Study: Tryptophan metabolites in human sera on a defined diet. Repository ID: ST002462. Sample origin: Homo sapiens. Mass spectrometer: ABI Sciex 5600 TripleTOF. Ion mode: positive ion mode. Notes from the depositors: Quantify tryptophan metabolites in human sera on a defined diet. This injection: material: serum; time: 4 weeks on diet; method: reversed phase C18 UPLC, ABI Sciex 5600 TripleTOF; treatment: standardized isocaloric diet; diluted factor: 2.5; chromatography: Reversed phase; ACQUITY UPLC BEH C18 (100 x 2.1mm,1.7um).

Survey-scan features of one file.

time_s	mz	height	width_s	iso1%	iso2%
582	310.272	1.5e2	57	-	-
582	225.136	7.0e1	21	-	-
582	195.138	5.8e1	21	-	-
582	258.916	5.7e1	25	-	-
584	197.101	6.4e2	12	-	-
584	358.152	3.9e2	11	-	-
584	307.187	3.0e2	28	-	-
584	263.154	2.6e2	16	-	-
584	127.051	2.2e2	34	-	-
584	172.009	1.5e2	21	-	-
584	167.123	1.5e2	69	-	-
584	268.130	1.5e2	16	-	-
584	207.121	1.4e2	44	-	-
584	167.934	1.3e2	37	-	-
584	86.102	1.1e2	18	-	-
584	206.108	9.4e1	21	-	-
584	289.174	8.9e1	11	-	-
587	325.286	5.7e2	9	-	-
587	257.203	7.1e1	21	-	-
589	165.106	2.1e2	14	-	-
589	213.132	1.6e2	25	-	-
591	139.124	3.9e2	21	-	-
591	191.125	1.4e2	28	-	-
591	149.106	1.4e2	64	-	-
593	233.139	1.0e2	21	-	-
593	200.092	7.8e1	41	-	-
596	161.147	1.3e2	23	-	-
596	137.145	9.4e1	28	-	-
596	85.001	8.7e1	64	-	-
596	96.051	4.9e1	18	-	-
598	315.170	7.5e2	7	-	-
598	331.248	7.1e2	9	-	-
598	135.092	6.2e2	11	-	-
598	171.115	5.9e2	11	-	-
598	373.229	5.6e2	11	-	-
598	222.169	5.4e2	9	-	-
598	417.257	3.5e2	16	-	-
598	200.185	3.4e2	14	-	-
598	389.295	3.4e2	14	-	-
598	171.013	3.2e2	14	-	-
598	209.100	3.2e2	16	-	-
598	138.991	3.0e2	16	-	-
598	182.982	2.6e2	11	-	-
598	140.105	2.3e2	16	-	-
598	123.066	2.2e2	18	-	-
598	91.061	2.0e2	18	-	-
598	154.108	2.0e2	9	-	-
598	239.262	1.9e2	51	-	-
598	234.006	1.9e2	21	-	-
598	101.971	1.7e2	25	-	-
598	297.201	1.7e2	25	-	-
598	85.947	1.6e2	23	-	-
598	228.221	1.5e2	48	-	-
598	116.080	1.4e2	21	-	-
598	193.105	1.3e2	18	-	-
598	181.104	1.3e2	32	-	-
598	165.142	1.2e2	46	-	-
598	164.159	1.2e2	18	-	-
598	163.091	1.2e2	62	-	-
598	158.018	1.2e2	64	-	-
598	255.239	1.2e2	23	-	-
598	87.948	1.1e2	32	-	-
598	171.096	9.5e1	32	-	-
598	125.997	8.2e1	71	-	-
598	231.200	7.4e1	16	-	-
600	107.093	2.6e2	16	-	-
600	332.136	1.4e2	21	-	-
600	195.158	1.3e2	51	-	-
600	367.217	1.0e2	23	-	-
600	301.111	6.7e1	18	-	-
600	144.009	5.9e1	25	-	-
603	355.213	5.2e2	14	-	-
603	163.128	4.4e2	12	-	-
603	315.215	4.3e2	18	-	-
603	97.072	1.8e2	12	-	-
603	179.126	1.1e2	28	-	-
603	227.152	9.3e1	21	-	-
603	99.957	7.1e1	85	-	-
603	281.204	6.1e1	14	-	-
603	69.016	5.0e1	21	-	-
603	158.170	4.8e1	23	-	-
607	329.231	5.7e2	11	-	-
607	303.204	4.3e2	21	-	-
607	383.339	4.0e2	9	-	-
607	441.262	3.2e2	34	-	-
607	69.049	2.0e2	23	-	-
607	234.116	1.2e2	87	-	-
607	267.150	1.2e2	53	-	-
607	104.017	1.0e2	97	-	-
607	167.088	9.5e1	18	-	-
607	237.174	9.1e1	34	-	-
607	125.976	6.2e1	16	-	-
610	269.207	5.3e2	14	-	-
610	341.288	5.1e2	23	-	-
610	140.082	4.2e2	11	-	-
610	355.251	4.1e2	11	-	-
610	156.982	2.9e2	25	-	-
610	115.085	2.8e2	28	-	-
610	220.204	2.6e2	23	-	-
610	455.372	2.5e2	7	-	-
610	221.177	2.0e2	18	-	-
610	123.111	1.9e2	11	-	-
610	268.135	1.9e2	14	-	-
610	172.995	1.7e2	21	-	-
610	385.230	1.7e2	14	-	-
610	339.222	1.6e2	16	-	-
610	102.020	1.5e2	18	-	-
610	293.206	1.0e2	28	-	-
612	172.150	4.4e2	23	-	-
612	155.121	3.7e2	25	-	-
612	300.179	2.5e2	28	-	-
612	188.074	9.7e1	37	-	-
614	355.215	4.9e2	9	-	-
614	366.268	3.4e2	11	-	-
614	331.248	3.0e2	9	-	-
614	368.283	2.5e2	18	-	-
614	477.359	2.2e2	18	-	-
614	270.200	1.7e2	14	-	-
614	269.166	1.4e2	41	-	-
614	281.167	1.2e2	34	-	-
614	351.343	7.6e1	16	-	-
616	341.196	1.5e2	18	-	-
619	340.289	5.4e2	23	-	-
619	151.090	3.0e2	23	-	-
621	273.199	5.9e2	21	22	-
621	276.263	3.7e2	21	-	-
621	223.156	2.8e2	23	-	-
621	193.141	2.3e2	53	-	-
621	221.139	1.5e2	28	-	-
621	183.121	1.4e2	21	-	-
621	203.073	1.2e2	37	-	-
621	249.137	8.3e1	28	-	-
623	237.135	7.4e2	9	-	-
623	213.168	6.5e2	14	-	-
623	215.150	6.5e2	11	-	-
623	353.321	6.2e2	14	-	-
623	373.263	5.7e2	14	-	-
623	95.093	4.5e2	14	-	-
623	252.162	2.7e2	11	-	-
623	253.169	2.3e2	25	-	-
623	137.145	1.8e2	14	-	-
623	207.157	1.7e2	18	-	-
623	133.112	1.6e2	16	-	-
623	397.276	1.3e2	14	-	-
623	271.182	1.2e2	23	-	-
623	199.116	1.2e2	14	-	-
623	253.207	1.2e2	51	-	-
623	187.116	1.0e2	18	-	-
623	223.190	1.0e2	23	-	-
623	211.154	9.8e1	25	-	-
623	167.160	9.1e1	14	-	-
623	97.962	9.1e1	34	-	-
623	141.104	8.6e1	94	-	-
623	127.049	6.9e1	16	-	-
628	265.172	2.3e2	16	-	-
628	91.061	2.3e2	14	-	-
628	109.110	2.0e2	14	-	-
628	97.973	1.9e2	18	-	-
628	81.075	1.7e2	14	-	-
628	135.129	1.7e2	18	-	-
628	94.072	8.3e1	14	-	-
628	309.167	7.1e1	32	-	-
630	252.185	8.1e2	14	-	-
630	417.296	5.7e2	14	-	-
630	309.202	2.3e2	30	-	-
630	235.158	1.9e2	18	-	-
630	187.078	1.7e2	110	-	-
630	389.261	1.3e2	18	-	-
630	270.310	1.2e2	129	-	-
630	123.064	1.2e2	60	-	-
630	372.145	1.1e2	25	-	-
630	151.126	1.0e2	37	-	-
630	181.141	8.0e1	18	-	-
630	281.205	6.7e1	9	-	-
633	302.175	1.0e2	16	-	-
633	249.173	1.0e2	16	-	-
633	277.173	8.8e1	11	-	-
637	455.281	4.5e2	12	-	-
637	355.216	3.2e2	18	-	-
637	351.275	3.0e2	14	-	-
637	311.182	1.8e2	23	-	-
637	369.277	1.1e2	30	-	-
637	349.223	1.1e2	18	-	-
637	395.377	8.7e1	25	-	-
639	332.258	6.9e2	25	32	-
639	393.271	4.8e2	14	-	-
639	279.189	4.2e2	11	-	-
639	335.262	3.5e2	11	-	-
639	321.204	3.3e2	12	-	-
639	393.344	2.7e2	9	-	-
639	413.316	2.6e2	25	-	-
639	371.144	2.2e2	57	-	-
639	465.502	2.1e2	12	-	-
639	310.271	1.9e2	25	-	-
639	371.359	1.9e2	28	-	-
639	261.176	1.5e2	37	-	-
639	323.220	1.5e2	9	-	-
639	225.282	1.4e2	16	-	-
639	309.242	1.1e2	9	-	-
639	414.350	9.1e1	16	-	-
639	359.337	5.5e1	16	-	-
642	413.264	4.2e2	9	-	-
642	461.328	3.9e2	9	-	-
642	325.240	2.8e2	21	-	-
642	364.252	1.8e2	30	-	-
642	317.185	1.8e2	16	-	-
642	353.362	1.7e2	14	-	-
642	408.357	1.0e2	14	-	-
644	383.248	7.5e2	18	-	-
644	292.259	3.6e2	18	-	-
644	343.251	3.0e2	9	-	-
644	197.137	1.2e2	28	-	-
646	261.139	4.4e2	14	-	-
649	153.105	5.7e2	11	-	-
649	135.092	4.5e2	7	-	-
649	107.094	4.1e2	14	-	-
651	324.217	5.0e2	14	-	-
651	209.174	2.8e2	14	-	-
651	181.140	2.3e2	11	-	-
651	258.128	2.0e2	14	-	-
651	243.187	1.6e2	14	-	-
651	250.207	1.5e2	30	-	-
651	137.108	1.4e2	14	-	-
653	308.254	8.1e2	11	-	-
653	430.347	3.5e2	21	-	-
653	301.236	3.2e2	37	-	-
653	69.998	1.9e2	55	-	-
653	70.996	1.3e2	39	-	-
653	331.247	1.1e2	16	-	-
656	128.963	5.6e2	9	-	-
656	351.219	5.3e2	18	-	-
656	305.192	4.6e2	11	-	-
656	273.197	4.4e2	11	-	-
656	170.135	2.2e2	14	-	-
656	336.165	2.1e2	11	-	-
656	74.065	9.7e1	55	-	-
658	329.234	2.5e2	30	-	-
660	455.280	7.6e2	16	-	-
660	415.283	6.8e2	11	-	-
660	373.264	2.3e2	11	-	-
662	397.269	4.4e2	16	-	-
662	308.256	2.1e2	46	-	-
662	263.154	8.7e1	30	-	-
665	315.216	7.9e2	9	-	-
665	228.220	5.7e2	9	-	-
665	301.184	1.4e2	14	-	-
665	353.357	1.0e2	25	-	-
665	188.147	8.5e1	28	-	-
667	355.305	5.9e2	11	-	-
667	172.151	2.7e2	11	-	-
667	155.121	2.3e2	14	-	-
667	278.203	2.2e2	21	-	-
667	249.176	1.9e2	11	-	-
667	342.228	1.8e2	11	-	-
667	210.132	1.5e2	11	-	-
667	311.222	1.5e2	14	-	-
667	269.132	1.0e2	21	-	-
667	329.202	9.3e1	16	-	-
667	130.097	9.2e1	18	-	-
667	144.011	8.5e1	21	-	-
667	188.075	8.4e1	37	-	-
667	172.994	8.0e1	9	-	-
669	262.207	7.9e2	7	-	-
669	199.154	6.3e2	18	-	-
669	243.185	5.9e2	14	-	-
669	345.265	5.0e2	30	-	-
669	240.222	4.9e2	9	-	-
669	98.969	4.3e2	11	-	-
669	145.944	3.8e2	9	-	-
669	126.972	3.8e2	30	-	-
669	153.142	2.7e2	14	-	-
669	312.288	1.9e2	23	-	-
669	236.964	1.9e2	37	-	-
669	344.283	1.6e2	30	-	-
669	331.304	1.2e2	18	-	-
669	149.108	1.2e2	87	-	-
669	269.168	1.1e2	34	-	-
669	419.363	1.0e2	23	-	-
669	122.975	1.0e2	30	-	-
669	94.973	1.0e2	30	-	-
669	142.980	9.5e1	48	-	-
669	103.963	8.7e1	21	-	-
669	67.033	8.6e1	21	-	-
669	198.172	8.2e1	23	-	-
669	157.099	7.4e1	21	-	-
669	128.981	7.0e1	9	-	-
669	241.129	6.5e1	16	-	-
669	158.169	6.1e1	25	-	-
669	144.116	5.2e1	23	-	-
672	166.104	9.1e1	23	-	-
674	352.352	2.1e2	53	-	-
674	317.183	1.9e2	25	-	-
674	330.240	1.4e2	21	-	-
674	200.185	1.0e2	21	-	-
674	101.971	6.5e1	21	-	-
676	213.170	3.7e2	9	-	-
676	253.170	2.8e2	23	-	-
676	239.117	1.6e2	14	-	-
676	291.191	1.3e2	46	-	-
679	207.160	7.6e2	12	-	-
679	277.172	5.8e2	16	-	-
679	229.168	5.7e2	9	-	-
679	183.120	4.3e2	14	-	-
679	353.235	3.0e2	16	-	-
679	179.161	2.5e2	14	-	-
679	161.147	1.8e2	23	-	-
679	313.237	1.7e2	16	-	-
679	321.203	1.5e2	39	-	-
679	293.168	1.4e2	9	-	-
679	185.134	1.3e2	32	-	-
679	171.116	1.2e2	21	-	-
679	203.073	1.1e2	34	-	-
679	199.191	8.5e1	30	-	-
679	137.108	7.1e1	39	-	-
679	161.027	7.1e1	14	-	-
679	159.132	5.9e1	23	-	-
681	237.174	7.8e2	16	-	-
681	367.339	7.1e2	18	-	-
681	219.160	4.8e2	12	-	-
681	343.250	4.3e2	18	-	-
681	269.205	3.5e2	9	-	-
681	221.177	3.3e2	21	-	-
681	267.190	2.6e2	16	-	-
681	223.154	2.5e2	18	-	-
681	367.312	2.2e2	18	-	-
681	382.269	2.1e2	39	-	-
681	236.966	2.1e2	23	-	-
681	218.131	2.1e2	14	-	-
681	209.138	2.0e2	9	-	-
681	195.122	1.8e2	12	-	-
681	165.107	1.7e2	14	-	-
681	222.171	1.7e2	103	-	-
681	135.092	1.7e2	14	-	-
681	364.251	1.5e2	44	-	-
681	415.317	1.4e2	16	-	-
681	221.140	1.4e2	28	-	-
681	239.263	1.3e2	44	-	-
681	277.213	1.3e2	11	-	-
681	159.979	1.1e2	46	-	-
681	254.204	1.1e2	25	-	-
681	329.195	1.1e2	34	-	-
681	90.514	1.0e2	62	-	-
681	223.120	9.9e1	14	-	-
681	129.065	8.4e1	21	-	-
681	104.017	8.4e1	51	-	-
681	253.133	7.5e1	21	-	-
683	309.202	5.7e2	14	16	-
683	332.318	3.7e2	21	-	-
683	339.306	2.1e2	25	-	-
683	384.343	2.1e2	32	-	-
683	276.263	1.4e2	34	-	-
683	314.304	1.3e2	18	-	-
683	147.130	7.1e1	18	-	-
685	278.279	4.4e2	18	-	-
685	365.241	4.1e2	9	-	-
685	325.238	3.8e2	11	-	-
685	393.340	3.6e2	11	-	-
685	433.330	3.2e2	18	-	-
685	381.235	3.0e2	18	-	-
685	383.339	3.0e2	37	-	-
685	315.176	2.8e2	9	-	-
685	313.181	2.7e2	124	-	-
685	371.234	2.6e2	14	-	-
685	384.280	2.5e2	14	-	-
685	241.203	1.9e2	18	-	-
685	326.268	1.8e2	37	-	-
685	274.123	1.5e2	23	-	-
685	261.138	1.5e2	11	-	-
685	395.378	1.2e2	18	-	-
685	307.187	1.2e2	53	-	-
685	403.143	1.1e2	32	-	-
685	129.079	8.6e1	14	-	-
685	102.100	6.2e1	23	-	-
690	392.333	3.4e2	25	-	-
690	239.186	2.2e2	21	-	-
690	268.133	1.9e2	14	-	-
690	383.214	1.5e2	21	-	-
690	252.187	1.4e2	28	-	-
692	445.295	7.7e2	14	-	-
692	369.267	5.2e2	18	-	-
692	387.283	4.5e2	11	32	-
692	335.222	1.2e2	23	-	-
692	351.222	9.7e1	23	-	-
695	292.261	3.7e2	11	-	-
695	371.403	2.1e2	25	-	-
695	411.281	1.5e2	21	-	-
695	303.201	1.5e2	21	-	-
695	428.372	1.4e2	18	-	-
695	234.117	1.2e2	101	-	-
695	258.130	1.1e2	14	-	-
695	132.016	8.3e1	37	-	-
697	366.269	5.3e2	32	-	-
697	333.264	4.9e2	23	-	-
697	431.311	4.1e2	14	-	-
697	359.246	2.0e2	23	-	-
697	249.211	1.9e2	16	-	-
697	323.181	1.6e2	51	-	-
697	379.307	8.3e1	16	-	-
697	165.107	6.5e1	12	-	-
699	401.300	1.8e2	21	-	-
